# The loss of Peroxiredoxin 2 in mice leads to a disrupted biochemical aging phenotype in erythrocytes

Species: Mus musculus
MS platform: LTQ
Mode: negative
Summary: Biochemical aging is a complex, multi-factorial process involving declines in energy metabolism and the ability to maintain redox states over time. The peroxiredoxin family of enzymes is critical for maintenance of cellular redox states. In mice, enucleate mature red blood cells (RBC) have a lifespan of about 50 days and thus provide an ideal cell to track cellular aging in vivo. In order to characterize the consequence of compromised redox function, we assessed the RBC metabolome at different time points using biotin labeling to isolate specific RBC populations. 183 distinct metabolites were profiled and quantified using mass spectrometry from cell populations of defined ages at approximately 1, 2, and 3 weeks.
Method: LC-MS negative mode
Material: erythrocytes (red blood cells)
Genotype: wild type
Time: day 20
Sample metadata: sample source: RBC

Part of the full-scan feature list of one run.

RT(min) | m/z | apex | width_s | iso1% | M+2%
5.11 | 316.3 | 1.9e4 | 3 | - | -
5.11 | 341.2 | 2.1e4 | 3 | 23 | -
5.12 | 277.1 | 7.0e5 | 2 | 17 | -
5.12 | 338.7 | 3.4e5 | 2 | - | -
5.12 | 194.2 | 5.1e4 | 2 | 19 | -
5.12 | 337.9 | 4.9e4 | 3 | - | -
5.12 | 185.2 | 2.9e4 | 24 | - | -
5.12 | 335.0 | 1.7e4 | 2 | 32 | -
5.14 | 149.2 | 6.4e4 | 2 | - | -
5.14 | 353.3 | 2.0e4 | 2 | - | -
5.14 | 249.2 | 3.7e5 | 2 | 19 | 3
5.14 | 310.9 | 3.5e5 | 2 | 18 | -
5.14 | 310.2 | 5.9e4 | 2 | - | -
5.14 | 263.2 | 2.7e4 | 2 | 25 | -
5.15 | 742.2 | 4.9e4 | 2 | 44 | 18
5.16 | 362.8 | 4.2e4 | 3 | - | -
5.17 | 377.9 | 1.7e4 | 2 | - | -
5.18 | 367.3 | 7.2e4 | 3 | 26 | -
5.18 | 378.7 | 3.6e4 | 2 | - | -
5.18 | 266.5 | 1.7e4 | 2 | - | -
5.18 | 124.1 | 5.9e4 | 23 | - | -
5.18 | 290.2 | 2.4e4 | 2 | - | -
5.19 | 355.3 | 2.2e4 | 2 | 39 | -
5.20 | 402.1 | 2.8e4 | 2 | - | -
5.20 | 463.9 | 2.5e4 | 2 | 33 | -
5.20 | 305.2 | 2.3e4 | 2 | 23 | -
5.20 | 222.4 | 2.5e4 | 2 | - | -
5.20 | 398.2 | 2.1e4 | 2 | - | -
5.20 | 399.2 | 2.0e4 | 5 | 32 | -
5.21 | 381.3 | 3.1e5 | 2 | 24 | -
5.21 | 404.3 | 2.0e4 | 2 | - | -
5.21 | 229.1 | 1.7e4 | 2 | - | -
5.22 | 199.2 | 4.2e5 | 2 | 15 | 2
5.23 | 367.3 | 1.8e4 | 2 | - | -
5.23 | 646.1 | 1.8e5 | 2 | 38 | 10
5.23 | 632.1 | 2.4e4 | 2 | 52 | -
5.23 | 235.2 | 1.8e4 | 2 | - | -
5.24 | 269.3 | 5.3e4 | 3 | - | -
5.25 | 387.0 | 2.2e4 | 2 | 41 | -
5.25 | 456.5 | 5.9e5 | 2 | 21 | 4
5.25 | 395.3 | 4.4e4 | 3 | 37 | -
5.25 | 453.2 | 3.4e4 | 2 | - | -
5.25 | 474.2 | 2.8e4 | 3 | - | -
5.25 | 444.4 | 2.7e4 | 3 | - | -
5.25 | 443.4 | 2.7e4 | 2 | - | -
5.25 | 454.4 | 2.6e4 | 2 | - | -
5.25 | 326.2 | 2.2e4 | 5 | - | -
5.26 | 265.2 | 8.6e4 | 2 | 16 | -
5.26 | 455.4 | 7.1e4 | 2 | - | -
5.26 | 327.2 | 3.4e4 | 3 | - | -
5.26 | 397.3 | 3.2e4 | 2 | - | -
5.26 | 419.0 | 3.0e4 | 2 | 36 | -
5.26 | 417.2 | 2.6e4 | 2 | - | -
5.27 | 297.2 | 1.2e5 | 3 | 19 | -
5.27 | 296.3 | 7.2e4 | 2 | - | -
5.27 | 225.2 | 4.4e4 | 2 | 27 | -
5.27 | 250.4 | 3.3e4 | 2 | - | -
5.27 | 418.3 | 2.5e4 | 3 | - | -
5.27 | 295.3 | 2.4e4 | 2 | - | -
5.27 | 357.1 | 2.4e4 | 4 | - | -
5.27 | 358.4 | 2.2e4 | 4 | - | -
5.28 | 426.1 | 1.4e5 | 3 | - | -
5.28 | 375.1 | 1.7e4 | 4 | - | -
5.28 | 238.3 | 1.7e4 | 2 | - | -
5.28 | 286.4 | 1.7e4 | 3 | - | -
5.29 | 213.2 | 2.6e7 | 2 | 13 | 1
5.29 | 426.8 | 1.3e6 | 2 | 17 | -
5.29 | 258.9 | 3.8e5 | 2 | 16 | -
5.29 | 328.3 | 1.2e5 | 2 | - | -
5.29 | 273.3 | 3.7e4 | 2 | - | -
5.29 | 309.2 | 3.2e4 | 2 | - | -
5.29 | 361.2 | 3.1e4 | 2 | - | -
5.29 | 408.2 | 2.9e4 | 2 | - | -
5.29 | 341.5 | 2.7e4 | 2 | 32 | -
5.29 | 423.0 | 2.5e4 | 3 | - | -
5.29 | 425.0 | 2.5e4 | 3 | - | -
5.29 | 155.2 | 2.3e4 | 2 | - | -
5.29 | 150.2 | 2.3e4 | 11 | - | -
5.29 | 817.9 | 2.2e4 | 2 | - | -
5.29 | 547.1 | 2.0e4 | 2 | - | -
5.29 | 528.5 | 1.9e4 | 2 | - | -
5.29 | 274.1 | 1.9e4 | 2 | - | -
5.29 | 532.0 | 1.8e4 | 3 | - | -
5.29 | 846.2 | 1.8e4 | 5 | - | -
5.29 | 287.1 | 1.7e4 | 3 | - | -
5.30 | 338.8 | 2.0e5 | 4 | - | -
5.30 | 310.3 | 7.2e4 | 2 | - | -
5.30 | 298.5 | 2.5e4 | 4 | - | -
5.30 | 859.9 | 2.4e4 | 1 | 28 | -
5.30 | 178.9 | 2.1e4 | 2 | - | -
5.30 | 277.2 | 1.8e5 | 2 | - | -
5.30 | 299.3 | 1.7e5 | 2 | - | -
5.30 | 399.0 | 6.4e4 | 2 | 34 | -
5.30 | 338.1 | 4.4e4 | 2 | - | -
5.30 | 267.3 | 2.3e4 | 2 | - | -
5.31 | 359.2 | 4.8e4 | 3 | 35 | -
5.31 | 444.7 | 3.1e4 | 2 | - | -
5.31 | 460.6 | 2.9e4 | 2 | - | -
5.31 | 275.2 | 2.5e4 | 3 | - | -
5.32 | 385.1 | 1.5e5 | 2 | 27 | -
